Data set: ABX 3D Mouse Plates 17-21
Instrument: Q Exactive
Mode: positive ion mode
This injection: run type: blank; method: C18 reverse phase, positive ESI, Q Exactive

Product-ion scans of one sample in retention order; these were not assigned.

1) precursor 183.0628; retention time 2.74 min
mass: 59.9307; 72.9374; 90.9478; 100.9568; 111.9844; 113.9638; 118.9674; 119.9681; 131.9743; 141.9588; 141.9837; 150.9574; 159.9691; 173.9733
INTENSITY: 94; 150; 23; 63; 33; 217; 999; 22; 89; 63; 267; 149; 80; 27

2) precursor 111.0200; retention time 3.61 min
mass: 55.0547; 55.9349; 68.9629; 69.9342; 70.9420; 70.9582; 72.9373; 77.9989; 87.0041; 88.0043; 88.9523; 88.9684; 89.0018; 97.0095; 98.0073; 106.9790
INTENSITY: 27; 119; 27; 217; 274; 999; 22; 21; 196; 804; 105; 308; 134; 269; 78; 21

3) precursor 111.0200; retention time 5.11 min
mass: 55.9349; 69.9342; 70.9421; 70.9581; 72.9376; 77.9988; 87.0041; 88.0042; 88.9524; 88.9684; 89.0019; 90.9479; 96.0094; 97.0095; 98.0071
INTENSITY: 50; 75; 250; 356; 36; 206; 999; 774; 76; 123; 138; 33; 66; 334; 62

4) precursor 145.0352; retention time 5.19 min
mass: 62.9294; 78.9972; 84.9598; 97.0075; 103.9556; 104.0084; 120.9647; 121.9661; 122.0191; 122.9637
INTENSITY: 114; 29; 50; 68; 57; 39; 57; 509; 999; 24

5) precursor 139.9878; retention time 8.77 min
mass: 57.9352; 72.9374; 74.0966; 98.9613; 116.9718; 139.9877
INTENSITY: 175; 31; 45; 81; 999; 42

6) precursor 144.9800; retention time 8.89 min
mass: 62.9294; 103.9555; 121.9661; 144.9821
INTENSITY: 214; 128; 999; 38

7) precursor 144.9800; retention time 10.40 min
mass: 62.9294; 103.9555; 121.9661; 144.9822
INTENSITY: 213; 133; 999; 45

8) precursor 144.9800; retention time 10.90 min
mass: 62.9294; 103.9554; 121.9661; 144.9820
INTENSITY: 214; 112; 999; 45

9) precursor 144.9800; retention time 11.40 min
mass: 62.9294; 103.9554; 121.9661; 144.9820
INTENSITY: 221; 121; 999; 39
